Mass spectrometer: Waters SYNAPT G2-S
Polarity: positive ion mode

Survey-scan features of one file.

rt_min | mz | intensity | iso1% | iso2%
13.09 | 182.112 | 3.6e2 | - | -
13.09 | 115.233 | 3.6e2 | - | -
13.09 | 299.149 | 3.6e2 | - | -
13.10 | 760.223 | 4.7e2 | - | -
13.10 | 116.213 | 4.0e2 | - | -
13.10 | 114.136 | 3.9e2 | - | -
13.10 | 173.079 | 2.7e2 | - | -
13.12 | 115.324 | 4.6e2 | - | -
13.14 | 182.646 | 4.7e2 | - | -
13.14 | 115.597 | 3.7e2 | - | -
13.14 | 115.971 | 3.0e2 | - | -
13.15 | 115.804 | 4.5e2 | - | -
13.15 | 182.942 | 3.4e2 | - | -
13.15 | 182.157 | 3.2e2 | - | -
13.15 | 116.006 | 2.6e2 | - | -
13.17 | 182.765 | 4.8e2 | - | -
13.17 | 182.627 | 4.7e2 | - | -
13.17 | 114.022 | 3.8e2 | - | -
13.17 | 115.575 | 2.9e2 | - | -
13.20 | 182.185 | 4.6e2 | - | -
13.20 | 182.712 | 4.6e2 | - | -
13.20 | 182.078 | 4.2e2 | - | -
13.20 | 182.542 | 3.7e2 | - | -
13.20 | 180.496 | 3.5e2 | - | -
13.20 | 515.533 | 3.0e2 | - | -
13.22 | 724.334 | 4.5e2 | - | -
13.22 | 117.861 | 3.4e2 | - | -
13.22 | 213.072 | 2.7e2 | - | -
13.23 | 115.462 | 3.1e2 | - | -
13.23 | 114.015 | 2.6e2 | - | -
13.25 | 182.665 | 4.9e2 | - | -
13.25 | 115.394 | 4.8e2 | - | -
13.25 | 182.272 | 4.6e2 | - | -
13.25 | 114.149 | 4.0e2 | - | -
13.25 | 115.257 | 4.0e2 | - | -
13.25 | 115.294 | 3.1e2 | - | -
13.25 | 487.503 | 2.5e2 | - | -
13.27 | 149.025 | 4.1e2 | - | -
13.27 | 115.222 | 3.0e2 | - | -
13.29 | 182.676 | 3.5e2 | - | -
